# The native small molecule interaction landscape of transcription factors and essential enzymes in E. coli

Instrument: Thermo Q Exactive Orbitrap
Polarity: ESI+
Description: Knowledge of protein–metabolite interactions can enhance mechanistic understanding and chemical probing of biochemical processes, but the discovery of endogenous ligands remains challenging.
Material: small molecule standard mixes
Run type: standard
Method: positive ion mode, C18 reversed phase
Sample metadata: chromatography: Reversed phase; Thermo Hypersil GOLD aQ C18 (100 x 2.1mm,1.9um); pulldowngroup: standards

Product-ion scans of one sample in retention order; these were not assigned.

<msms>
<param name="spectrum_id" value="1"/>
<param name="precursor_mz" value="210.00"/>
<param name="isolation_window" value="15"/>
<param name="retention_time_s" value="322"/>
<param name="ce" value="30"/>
<masses>57.0706 67.0549 69.0705 81.0704 83.0860 93.0702 95.0495 95.0858 103.0545 105.0337 107.0857 109.1014 121.1012 131.0491 141.0002 149.0231 158.0269 201.0248 202.9637 209.0958 209.1167 209.1530</masses>
<heights>66 31 43 40 28 32 42 54 28 38 40 46 36 100 74 82 41 31 90 70 28 32</heights>
</msms>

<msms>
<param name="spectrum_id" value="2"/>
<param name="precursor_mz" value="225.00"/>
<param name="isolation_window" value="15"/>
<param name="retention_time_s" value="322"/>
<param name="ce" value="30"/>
<masses>57.0706 58.0658 67.0550 69.0706 79.0548 81.0704 83.0859 90.9770 93.0703 95.0495 95.0860 107.0858 109.1012 121.0649 141.0004 163.1115 165.0545 192.9620 219.0465 222.1115 224.1280 225.0425</masses>
<heights>28 23 16 20 19 22 18 44 50 28 25 17 20 18 23 49 31 18 19 17 83 100</heights>
</msms>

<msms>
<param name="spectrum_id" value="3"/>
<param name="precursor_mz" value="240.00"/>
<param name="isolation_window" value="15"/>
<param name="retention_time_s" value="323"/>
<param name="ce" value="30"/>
<masses>55.0550 57.0706 58.0659 67.0549 69.0705 72.0813 72.9377 81.0704 83.0861 95.0860 107.0857 109.1015 121.1013 123.1169 135.1166 208.8829 218.8679 226.8933 235.1688 236.8779 237.0792 237.1473</masses>
<heights>17 47 85 20 23 14 14 41 15 33 18 21 17 26 14 33 20 100 37 17 34 16</heights>
</msms>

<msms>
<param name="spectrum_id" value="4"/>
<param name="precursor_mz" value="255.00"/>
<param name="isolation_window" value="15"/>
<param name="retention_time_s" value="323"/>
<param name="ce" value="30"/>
<masses>51.9407 55.0550 57.0706 67.0549 69.0705 71.0497 71.0862 81.0704 83.0860 90.9480 93.0373 93.0700 95.0859 98.9844 105.0337 107.0858 109.1013 121.1008 209.0961 209.1174 218.8680 249.1838</masses>
<heights>44 35 77 35 48 23 37 58 41 40 33 24 84 30 100 21 46 23 51 34 46 24</heights>
</msms>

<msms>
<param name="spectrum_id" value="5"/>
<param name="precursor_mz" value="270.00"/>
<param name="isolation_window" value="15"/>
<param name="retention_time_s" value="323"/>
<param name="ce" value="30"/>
<masses>51.9407 55.0550 57.0706 67.0549 69.0706 71.0862 81.0704 83.0859 88.0762 91.0546 93.0370 95.0859 109.1014 158.9762 160.9731 218.8682 219.8723 220.8850 230.0729 231.0764 232.0699 236.8784</masses>
<heights>15 8 28 9 18 19 17 12 10 9 16 23 17 35 21 34 9 8 100 16 33 10</heights>
</msms>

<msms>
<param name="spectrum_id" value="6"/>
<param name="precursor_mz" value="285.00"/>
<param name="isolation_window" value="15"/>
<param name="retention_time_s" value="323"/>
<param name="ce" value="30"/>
<masses>55.0550 57.0707 67.0549 69.0705 71.0862 81.0704 83.0861 86.0969 91.0544 95.0859 97.1015 105.0702 107.0493 109.1015 117.0699 198.0368 218.8683 278.1900 280.1693 281.1725 283.2627 285.1411</masses>
<heights>13 22 17 24 13 31 20 100 18 37 15 16 24 20 20 16 20 38 61 18 30 14</heights>
</msms>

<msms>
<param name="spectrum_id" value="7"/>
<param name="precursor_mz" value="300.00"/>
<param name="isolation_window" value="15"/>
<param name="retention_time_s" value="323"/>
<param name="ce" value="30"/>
<masses>55.0550 57.0706 67.0549 69.0705 71.0862 80.0499 81.0703 83.0860 88.0760 93.0370 95.0858 97.1015 98.0967 107.0855 109.1014 121.1014 123.1169 218.8686 283.0286 298.3463 299.0615 300.0612</masses>
<heights>13 41 15 20 17 31 25 16 12 39 28 13 100 11 19 12 12 25 15 21 66 25</heights>
</msms>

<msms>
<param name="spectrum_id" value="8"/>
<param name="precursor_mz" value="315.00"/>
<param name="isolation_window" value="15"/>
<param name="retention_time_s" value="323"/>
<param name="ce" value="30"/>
<masses>55.0550 57.0707 67.0549 69.0705 71.0862 75.0267 77.0424 79.0217 81.0704 83.0860 91.0583 93.0370 95.0859 97.1016 109.1014 111.1169 209.1170 237.1119 255.1225 309.2019 311.1852 313.2765</masses>
<heights>20 54 23 57 22 34 47 19 27 39 42 100 49 23 45 18 67 66 23 24 18 19</heights>
</msms>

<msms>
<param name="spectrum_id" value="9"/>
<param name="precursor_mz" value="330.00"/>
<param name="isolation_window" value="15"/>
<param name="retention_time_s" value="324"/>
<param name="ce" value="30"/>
<masses>75.0266 93.0370 94.0360 95.0163 95.0338 95.0607 95.0858 325.2916 326.2947 330.1509</masses>
<heights>35 100 5 6 4 3 3 40 12 4</heights>
</msms>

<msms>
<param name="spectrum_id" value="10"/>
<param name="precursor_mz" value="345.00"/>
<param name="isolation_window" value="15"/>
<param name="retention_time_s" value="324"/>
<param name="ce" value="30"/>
<masses>57.0706 61.0111 67.0548 69.0705 73.0474 75.0266 77.0423 79.0215 81.0704 83.0860 91.0578 93.0370 95.0162 95.0858 97.1015 105.0734 323.2760 329.3228 330.3259 339.2720 341.2857 343.3380</masses>
<heights>8 10 6 10 7 31 36 12 7 9 40 100 7 9 8 14 13 56 14 7 7 7</heights>
</msms>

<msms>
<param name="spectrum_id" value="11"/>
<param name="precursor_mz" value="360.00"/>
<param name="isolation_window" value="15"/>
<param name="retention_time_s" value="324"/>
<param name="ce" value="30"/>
<masses>55.0550 57.0707 67.0549 69.0705 72.0814 75.0266 81.0704 83.0861 91.0583 93.0370 95.0859 107.0528 109.1014 121.0285 138.9944 142.1226 233.0362 235.0321 323.2759 355.0669 358.2373 359.2419</masses>
<heights>9 15 10 15 13 25 19 10 17 100 21 18 15 13 27 11 26 10 20 9 63 17</heights>
</msms>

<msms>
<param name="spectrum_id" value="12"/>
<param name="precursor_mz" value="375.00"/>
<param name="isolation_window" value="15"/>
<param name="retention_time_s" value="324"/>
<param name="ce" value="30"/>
<masses>57.0706 58.0659 67.0549 69.0704 72.0814 73.0475 75.0267 81.0702 91.0578 93.0370 95.0163 95.0859 98.0967 109.1014 126.1276 268.2630 285.0092 355.0693 363.3076 371.1602 372.1634 372.2328</masses>
<heights>11 12 9 12 11 13 13 11 55 31 11 17 87 12 100 30 17 23 10 83 25 11</heights>
</msms>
